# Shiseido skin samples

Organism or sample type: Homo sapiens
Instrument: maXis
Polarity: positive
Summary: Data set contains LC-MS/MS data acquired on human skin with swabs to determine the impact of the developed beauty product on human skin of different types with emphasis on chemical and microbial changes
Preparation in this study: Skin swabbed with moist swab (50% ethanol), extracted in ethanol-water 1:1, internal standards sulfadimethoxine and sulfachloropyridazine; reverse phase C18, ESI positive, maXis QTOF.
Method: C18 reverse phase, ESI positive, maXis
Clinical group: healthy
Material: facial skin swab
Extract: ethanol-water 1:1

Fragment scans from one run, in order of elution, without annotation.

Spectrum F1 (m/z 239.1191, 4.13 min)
+++ > 25 %: 105.036 / 117.090 / 163.076 / 164.076 / 220.091 / 228.125. ++ 5–25 %: 165.083 / 210.113 / 227.956 / 229.094.

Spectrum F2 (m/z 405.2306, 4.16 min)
+++ > 25 %: 277.169 / 290.086 / 295.158 / 301.207 / 305.136 / 308.897 / 347.920 / 387.241 / 388.894 / 405.237.

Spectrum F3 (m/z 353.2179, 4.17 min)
+++ > 25 %: 351.214. ++ 5–25 %: 195.143 / 257.973 / 277.212 / 293.184 / 308.920 / 315.115 / 324.172 / 351.126 / 351.285.

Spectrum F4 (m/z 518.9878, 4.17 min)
+++ > 25 %: 238.012 / 243.133 / 409.822 / 421.509 / 441.111 / 444.940 / 498.498 / 507.500 / 517.262 / 517.313.

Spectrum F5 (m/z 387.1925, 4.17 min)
+++ > 25 %: 173.092 / 191.089 / 229.076 / 271.055 / 287.134 / 292.905 / 298.841 / 319.169 / 350.869 / 353.191.

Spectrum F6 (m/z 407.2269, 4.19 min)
+++ > 25 %: 253.168 / 276.921 / 290.102 / 302.901 / 307.019 / 335.216 / 362.245 / 405.221 / 405.262 / 407.229.

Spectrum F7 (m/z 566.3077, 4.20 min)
+++ > 25 %: 87.035 / 103.082 / 177.056 / 305.131 / 448.287 / 492.281 / 508.501 / 563.356 / 564.245 / 564.367.

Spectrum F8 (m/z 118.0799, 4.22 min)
+++ > 25 %: 118.084. + ≤ 5 %: 115.510.

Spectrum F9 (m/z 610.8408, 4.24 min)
+++ > 25 %: 203.098 / 227.053 / 257.103 / 263.092 / 307.204 / 556.654 / 565.513 / 607.340 / 608.376 / 609.328.

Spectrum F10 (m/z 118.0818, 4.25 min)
+++ > 25 %: 118.086. ++ 5–25 %: 118.063.

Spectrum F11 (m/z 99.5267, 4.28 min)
+++ > 25 %: 79.019 / 80.989 / 88.020.

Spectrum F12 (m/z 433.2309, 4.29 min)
+++ > 25 %: 227.128 / 245.138. ++ 5–25 %: 125.097 / 171.098 / 380.266 / 388.894 / 396.672 / 397.215 / 398.230 / 415.225.

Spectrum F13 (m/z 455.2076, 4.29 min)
+++ > 25 %: 173.096 / 211.092 / 245.139 / 266.147 / 267.116 / 292.904 / 398.280 / 409.114 / 453.202 / 453.287.

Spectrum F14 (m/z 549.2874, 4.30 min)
+++ > 25 %: 133.085 / 199.030 / 225.144 / 291.159 / 305.143 / 310.138 / 344.075 / 505.804 / 547.280 / 547.371.

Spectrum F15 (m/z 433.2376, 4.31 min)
+++ > 25 %: 119.088 / 139.078 / 209.098 / 289.216 / 305.170 / 305.994 / 333.166 / 335.155 / 383.106 / 417.258.

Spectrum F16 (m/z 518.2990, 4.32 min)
+++ > 25 %: 89.057 / 103.074 / 117.091 / 147.099 / 161.113 / 177.108 / 451.490 / 501.265 / 507.498 / 507.669.

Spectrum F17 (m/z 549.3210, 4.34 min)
+++ > 25 %: 103.076 / 547.361. ++ 5–25 %: 117.090 / 215.122 / 235.146 / 332.674 / 379.167 / 393.195 / 421.125 / 547.282.

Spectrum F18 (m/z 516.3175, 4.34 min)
+++ > 25 %: 125.134 / 133.084 / 147.105 / 165.099 / 165.127 / 177.115 / 247.064 / 295.204 / 320.916 / 507.510.

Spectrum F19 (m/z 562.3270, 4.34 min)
+++ > 25 %: 103.075 / 117.090 / 133.086 / 147.099 / 191.127 / 559.329 / 559.829. ++ 5–25 %: 253.151 / 559.241 / 562.334.

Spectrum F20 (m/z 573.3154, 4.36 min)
+++ > 25 %: 103.078 / 118.077 / 132.073 / 133.086 / 430.123 / 465.243 / 570.857. ++ 5–25 %: 327.319 / 446.785 / 478.297.

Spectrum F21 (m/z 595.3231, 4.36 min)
+++ > 25 %: 147.101 / 305.148 / 346.009 / 436.006 / 450.319 / 592.340 / 592.831 / 592.871 / 593.339 / 593.366.

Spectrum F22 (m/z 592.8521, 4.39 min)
+++ > 25 %: 103.073 / 133.083 / 177.104 / 221.141 / 379.212 / 415.210 / 552.666 / 590.290 / 590.389 / 591.331.

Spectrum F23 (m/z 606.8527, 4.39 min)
+++ > 25 %: 103.075 / 133.085 / 147.101 / 177.112 / 605.325. ++ 5–25 %: 117.089 / 148.104 / 359.186 / 541.763 / 604.322.

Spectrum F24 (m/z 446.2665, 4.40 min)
+++ > 25 %: 89.058 / 103.074 / 133.085 / 134.067 / 177.111 / 271.154. ++ 5–25 %: 102.067 / 158.093 / 397.889 / 437.470.

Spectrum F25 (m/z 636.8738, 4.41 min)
+++ > 25 %: 103.073 / 147.102 / 177.107 / 209.129 / 633.367 / 635.372. ++ 5–25 %: 229.059 / 376.676 / 415.138 / 511.249.

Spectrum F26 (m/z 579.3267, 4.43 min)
+++ > 25 %: 203.123 / 249.145 / 309.169 / 576.329 / 577.337. ++ 5–25 %: 291.145 / 458.807 / 461.271 / 487.298 / 508.295.

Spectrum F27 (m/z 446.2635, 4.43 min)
+++ > 25 %: 87.041 / 136.074 / 161.114 / 175.092 / 179.124 / 180.103 / 183.099 / 205.093 / 398.224 / 433.248.

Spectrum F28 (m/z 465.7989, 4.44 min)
+++ > 25 %: 103.075. ++ 5–25 %: 117.092 / 133.081 / 175.111 / 177.106 / 221.137 / 422.169 / 463.267 / 463.311 / 464.247.

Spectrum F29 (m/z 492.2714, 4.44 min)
+++ > 25 %: 103.076 / 147.099 / 167.110 / 275.142 / 407.224 / 489.799 / 490.278. ++ 5–25 %: 161.115 / 307.120 / 489.280.

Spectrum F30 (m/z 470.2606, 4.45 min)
+++ > 25 %: 103.074 / 133.084 / 147.100 / 191.127 / 199.094 / 237.091 / 267.155 / 418.064 / 467.264 / 467.786.

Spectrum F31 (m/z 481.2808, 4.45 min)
+++ > 25 %: 103.074 / 133.084 / 147.100 / 479.263 / 479.334. ++ 5–25 %: 131.073 / 161.117 / 407.227 / 479.221 / 479.304.

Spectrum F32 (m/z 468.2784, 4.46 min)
+++ > 25 %: 103.077 / 117.089 / 133.084 / 147.103 / 161.059 / 161.115 / 177.110 / 235.153 / 251.092 / 349.192.

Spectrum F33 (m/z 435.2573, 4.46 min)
+++ > 25 %: 433.254. ++ 5–25 %: 161.088 / 183.101 / 195.116 / 207.114 / 272.923 / 355.079 / 378.111 / 403.238 / 433.340.

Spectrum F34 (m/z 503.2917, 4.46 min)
+++ > 25 %: 89.058 / 103.074 / 117.091 / 133.085 / 147.101 / 191.130 / 501.278 / 503.291. ++ 5–25 %: 247.801 / 492.275.

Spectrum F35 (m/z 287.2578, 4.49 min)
+++ > 25 %: 226.217 / 227.220. ++ 5–25 %: 270.242. + ≤ 5 %: 143.108 / 193.958 / 210.106 / 228.224 / 234.091 / 271.246 / 277.906.

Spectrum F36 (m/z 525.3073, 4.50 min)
+++ > 25 %: 103.074 / 133.084 / 147.099 / 161.117 / 177.115 / 223.161 / 263.081 / 404.989 / 522.298 / 522.345.

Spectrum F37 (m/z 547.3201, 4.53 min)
+++ > 25 %: 103.074 / 107.068 / 117.090 / 133.086 / 181.083 / 275.163 / 319.183 / 469.726 / 487.229 / 545.359.

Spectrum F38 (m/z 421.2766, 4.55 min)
+++ > 25 %: 103.073 / 147.100 / 225.113 / 233.065 / 239.122 / 268.156 / 342.822 / 403.283 / 419.242 / 419.268.

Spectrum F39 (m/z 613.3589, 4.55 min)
+++ > 25 %: 103.074 / 133.088 / 147.098 / 611.334. ++ 5–25 %: 109.085 / 179.133 / 217.121 / 222.181 / 291.086 / 609.865.

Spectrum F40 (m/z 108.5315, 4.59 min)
+++ > 25 %: 98.511. ++ 5–25 %: 97.529 / 99.530.

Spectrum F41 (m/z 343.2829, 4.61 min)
+++ > 25 %: 240.231. ++ 5–25 %: 241.234. + ≤ 5 %: 183.172 / 226.216 / 242.238.

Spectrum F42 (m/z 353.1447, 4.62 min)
+++ > 25 %: 187.113 / 225.112 / 253.107 / 275.197 / 279.190 / 283.220 / 288.148 / 316.156 / 333.129 / 347.183.

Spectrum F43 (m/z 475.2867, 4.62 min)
+++ > 25 %: 103.075 / 117.090 / 133.089 / 147.097 / 177.115 / 191.130 / 299.156 / 475.291. ++ 5–25 %: 89.059 / 175.096.

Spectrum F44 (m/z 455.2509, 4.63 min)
+++ > 25 %: 103.074 / 161.118 / 184.092 / 198.133 / 369.870 / 371.120 / 388.876 / 438.340 / 452.769 / 453.291.

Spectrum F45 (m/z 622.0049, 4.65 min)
+++ > 25 %: 171.962 / 177.110 / 321.020 / 414.954 / 503.156 / 526.514 / 540.004 / 587.844 / 619.340 / 619.388.

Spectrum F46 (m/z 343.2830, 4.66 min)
+++ > 25 %: 240.231. ++ 5–25 %: 241.234. + ≤ 5 %: 242.244.

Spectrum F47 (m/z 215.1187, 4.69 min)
+++ > 25 %: 105.055. ++ 5–25 %: 106.057 / 126.979 / 167.953 / 174.971 / 175.109 / 175.937 / 211.130.

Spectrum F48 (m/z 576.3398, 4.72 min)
+++ > 25 %: 89.056 / 103.075 / 117.091 / 133.086 / 147.101 / 177.111 / 191.128 / 221.150. ++ 5–25 %: 389.212 / 450.272.

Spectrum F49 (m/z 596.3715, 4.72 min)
+++ > 25 %: 89.059 / 103.075 / 117.089 / 133.085 / 147.100 / 161.119 / 177.109 / 235.153 / 594.351 / 594.860.

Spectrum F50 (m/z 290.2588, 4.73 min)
+++ > 25 %: 84.090 / 120.056 / 192.146 / 221.113 / 229.234 / 242.246 / 272.251 / 275.080 / 277.159 / 281.154.

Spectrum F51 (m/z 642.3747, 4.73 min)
+++ > 25 %: 103.075 / 117.091 / 133.091 / 147.103 / 161.115 / 177.110 / 640.353. ++ 5–25 %: 89.062 / 179.127 / 268.161.

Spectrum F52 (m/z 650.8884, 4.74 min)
+++ > 25 %: 117.088 / 133.083 / 147.101 / 177.108 / 279.180 / 648.433 / 648.925. ++ 5–25 %: 179.129 / 367.705 / 417.501.

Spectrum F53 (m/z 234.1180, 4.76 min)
+++ > 25 %: 197.083 / 209.971 / 217.034 / 221.009. ++ 5–25 %: 204.000.

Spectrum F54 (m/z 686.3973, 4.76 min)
+++ > 25 %: 87.040 / 103.076 / 132.075 / 133.088 / 161.117 / 333.204 / 483.400 / 485.664 / 590.116 / 596.976.

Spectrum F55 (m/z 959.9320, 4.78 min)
+++ > 25 %: 123.039 / 161.057 / 222.095 / 227.127 / 309.143 / 358.128 / 763.236 / 767.260 / 887.562 / 958.336.

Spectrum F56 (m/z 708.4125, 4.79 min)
+++ > 25 %: 117.090 / 133.084 / 149.095 / 221.136 / 231.131 / 327.109 / 496.755 / 600.800 / 704.432 / 705.422.

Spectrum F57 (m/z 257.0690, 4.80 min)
+++ > 25 %: 111.041 / 197.047 / 197.919 / 235.078 / 247.089 / 254.137 / 254.745 / 255.012. ++ 5–25 %: 125.140 / 149.825.

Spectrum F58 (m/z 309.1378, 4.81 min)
+++ > 25 %: 102.063 / 123.085 / 163.111 / 183.074 / 200.076 / 202.096 / 231.025 / 253.913 / 271.150 / 300.064.

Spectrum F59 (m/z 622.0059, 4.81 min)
+++ > 25 %: 161.118 / 223.142 / 290.005 / 315.142 / 396.178 / 411.976 / 448.401 / 619.383 / 619.694 / 620.371.

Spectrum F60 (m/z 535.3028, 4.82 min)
+++ > 25 %: 89.062 / 103.076 / 133.085 / 147.115 / 233.146 / 241.080 / 446.865 / 532.264 / 533.295 / 533.338.

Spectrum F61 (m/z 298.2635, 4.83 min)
+++ > 25 %: 222.110 / 227.063 / 237.138 / 280.264 / 281.263. ++ 5–25 %: 101.064 / 117.064 / 147.117 / 184.885 / 231.110.

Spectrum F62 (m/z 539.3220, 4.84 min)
+++ > 25 %: 103.073 / 117.090 / 131.073 / 133.084 / 147.101 / 177.110 / 537.278 / 537.335. ++ 5–25 %: 161.118 / 272.257.

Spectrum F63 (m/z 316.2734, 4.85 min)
+++ > 25 %: 280.262. ++ 5–25 %: 250.253 / 262.252 / 278.248 / 281.265 / 298.274 / 299.275. + ≤ 5 %: 197.189 / 214.215 / 260.237.

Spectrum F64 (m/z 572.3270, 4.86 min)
+++ > 25 %: 89.059 / 103.076 / 117.090 / 133.084 / 147.101 / 161.116 / 177.110 / 569.332 / 569.865 / 570.364.

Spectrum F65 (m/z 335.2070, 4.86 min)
+++ > 25 %: 117.092 / 225.114 / 227.130 / 229.074 / 230.928 / 252.134 / 259.873 / 280.263 / 317.207 / 333.290.

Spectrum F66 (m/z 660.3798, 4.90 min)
+++ > 25 %: 89.057 / 103.074 / 117.090 / 133.083 / 147.103 / 177.112 / 191.125 / 657.381 / 657.915 / 658.418.

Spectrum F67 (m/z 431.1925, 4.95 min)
+++ > 25 %: 173.102 / 227.164 / 232.075 / 245.150 / 268.966 / 297.132 / 344.368 / 428.745 / 429.221 / 429.290.

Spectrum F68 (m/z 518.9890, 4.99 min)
+++ > 25 %: 133.084 / 177.115 / 181.117 / 229.926 / 337.218 / 397.117 / 498.987 / 507.499 / 508.001 / 517.314.

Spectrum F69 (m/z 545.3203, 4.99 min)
+++ > 25 %: 99.040 / 125.097 / 133.085 / 177.125 / 249.171 / 359.210 / 425.775 / 507.506 / 513.316 / 543.322.

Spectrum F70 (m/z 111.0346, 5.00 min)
+++ > 25 %: 87.002 / 93.042 / 97.029. ++ 5–25 %: 91.876 / 92.021.

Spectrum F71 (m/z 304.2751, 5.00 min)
+++ > 25 %: 220.104 / 239.236 / 241.146 / 241.270 / 261.032 / 268.260 / 286.273 / 297.084 / 301.116 / 302.145.

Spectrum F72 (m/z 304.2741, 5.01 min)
+++ > 25 %: 129.083 / 215.009 / 232.166 / 243.052 / 268.264 / 270.070 / 284.190 / 286.278 / 287.159 / 288.043.

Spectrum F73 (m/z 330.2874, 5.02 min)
+++ > 25 %: 166.050 / 210.929 / 294.280 / 295.285 / 312.299. ++ 5–25 %: 109.062 / 185.018 / 244.030 / 267.158 / 319.145.

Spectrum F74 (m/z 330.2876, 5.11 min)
+++ > 25 %: 230.106 / 294.278. ++ 5–25 %: 93.058 / 109.102 / 155.104 / 290.903 / 293.775 / 312.288 / 315.107 / 320.875.

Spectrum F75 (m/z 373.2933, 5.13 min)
+++ > 25 %: 254.247. ++ 5–25 %: 255.250. + ≤ 5 %: 121.068 / 189.045 / 214.052 / 292.163 / 309.361 / 311.191 / 337.030 / 354.885.

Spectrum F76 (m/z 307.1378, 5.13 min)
+++ > 25 %: 107.082 / 209.050 / 221.121 / 227.055 / 245.066 / 263.082 / 263.204 / 271.129 / 299.902. ++ 5–25 %: 154.025.

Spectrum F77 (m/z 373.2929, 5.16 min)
+++ > 25 %: 254.245. ++ 5–25 %: 86.056 / 107.089 / 139.120 / 209.045 / 255.245 / 258.153 / 299.107 / 301.038 / 345.235.

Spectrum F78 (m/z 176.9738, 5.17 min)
+++ > 25 %: 85.064 / 139.008. ++ 5–25 %: 130.995.

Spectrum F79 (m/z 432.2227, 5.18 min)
+++ > 25 %: 107.085 / 119.084 / 415.211. ++ 5–25 %: 103.075 / 120.086 / 133.063 / 135.081 / 281.131 / 300.112 / 416.221.

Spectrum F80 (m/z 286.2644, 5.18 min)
+++ > 25 %: 268.263 / 269.266. ++ 5–25 %: 120.087 / 231.922 / 250.251 / 251.262 / 254.096 / 257.101 / 260.913 / 276.164.

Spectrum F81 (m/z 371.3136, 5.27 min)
+++ > 25 %: 268.263. ++ 5–25 %: 269.267 / 270.274. + ≤ 5 %: 230.087 / 308.903 / 317.014 / 336.204 / 340.175 / 363.690 / 368.901.

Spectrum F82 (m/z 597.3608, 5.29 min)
+++ > 25 %: 89.061 / 103.073 / 117.090 / 133.083 / 147.102 / 177.112 / 187.133 / 238.138. ++ 5–25 %: 118.092 / 161.116.

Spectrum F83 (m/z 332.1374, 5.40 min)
+++ > 25 %: 149.059. ++ 5–25 %: 105.032 / 150.062. + ≤ 5 %: 105.055 / 106.035 / 197.010 / 210.882 / 215.023 / 232.116 / 315.126.

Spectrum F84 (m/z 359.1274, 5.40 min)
+++ > 25 %: 136.919 / 190.953 / 305.108 / 341.127. ++ 5–25 %: 151.052 / 172.942 / 285.066 / 287.118 / 342.127 / 343.243.

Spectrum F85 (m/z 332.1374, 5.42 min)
+++ > 25 %: 149.058. ++ 5–25 %: 105.033 / 150.062. + ≤ 5 %: 85.099 / 149.098 / 150.969 / 172.133 / 177.088 / 247.074 / 327.050.

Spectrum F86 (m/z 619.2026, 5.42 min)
+++ > 25 %: 99.081 / 103.075 / 197.013 / 337.109 / 371.079 / 389.085 / 451.023 / 469.042 / 615.894 / 617.379.

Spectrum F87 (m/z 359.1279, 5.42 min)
+++ > 25 %: 149.059 / 190.951 / 341.131. ++ 5–25 %: 105.033 / 127.155 / 136.919 / 208.965 / 323.123 / 324.117 / 344.889.

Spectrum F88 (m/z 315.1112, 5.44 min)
+++ > 25 %: 149.058 / 313.321. ++ 5–25 %: 83.087 / 150.063 / 184.075 / 268.262 / 313.231 / 313.362. + ≤ 5 %: 119.086 / 268.232.

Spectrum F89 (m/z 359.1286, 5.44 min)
+++ > 25 %: 341.129. ++ 5–25 %: 99.041 / 136.923 / 154.931 / 172.944 / 190.950 / 215.057 / 260.131 / 323.131 / 342.135.

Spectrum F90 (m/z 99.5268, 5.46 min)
+++ > 25 %: 80.992 / 88.022 / 97.028. ++ 5–25 %: 88.122.

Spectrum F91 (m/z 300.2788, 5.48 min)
+++ > 25 %: 282.278 / 283.284. ++ 5–25 %: 111.135 / 252.269 / 263.072 / 264.264. + ≤ 5 %: 91.057 / 97.100 / 213.044 / 247.094.

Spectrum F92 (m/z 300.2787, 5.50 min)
+++ > 25 %: 282.278. ++ 5–25 %: 109.096 / 151.174 / 240.968 / 245.065 / 252.271 / 258.242 / 263.079 / 266.049 / 283.280.

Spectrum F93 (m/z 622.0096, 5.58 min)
+++ > 25 %: 133.085 / 167.108 / 393.970 / 417.263 / 437.179 / 501.306 / 540.009 / 619.386 / 620.327 / 620.401.

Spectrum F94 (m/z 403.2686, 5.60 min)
+++ > 25 %: 83.084 / 195.168 / 201.144 / 231.158 / 307.140 / 313.158 / 327.140 / 333.185 / 385.264 / 401.230.

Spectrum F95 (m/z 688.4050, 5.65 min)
+++ > 25 %: 117.088 / 147.101 / 277.194 / 390.351 / 474.729 / 685.411 / 685.902 / 685.948 / 686.453 / 686.478.

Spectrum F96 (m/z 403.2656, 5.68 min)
+++ > 25 %: 111.071 / 128.985 / 230.140 / 250.140 / 321.184 / 323.148 / 345.890 / 359.184 / 367.222 / 401.266.

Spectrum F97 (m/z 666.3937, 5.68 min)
+++ > 25 %: 147.100 / 663.947 / 664.329. ++ 5–25 %: 87.082 / 439.171 / 488.337 / 520.066 / 579.346 / 584.602 / 663.351.

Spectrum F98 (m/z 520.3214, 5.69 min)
+++ > 25 %: 184.070 / 498.492 / 507.495 / 517.380 / 518.395. ++ 5–25 %: 101.056 / 103.072 / 133.086 / 153.106 / 517.296.

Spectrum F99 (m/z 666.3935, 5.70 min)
+++ > 25 %: 133.091 / 253.155 / 307.086 / 429.834 / 461.237 / 464.827 / 492.771 / 663.331 / 663.939 / 664.443.

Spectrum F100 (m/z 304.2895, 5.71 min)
+++ > 25 %: 97.062 / 107.070 / 127.146 / 212.234 / 215.061 / 227.104 / 247.088 / 284.298. ++ 5–25 %: 217.145 / 257.148.
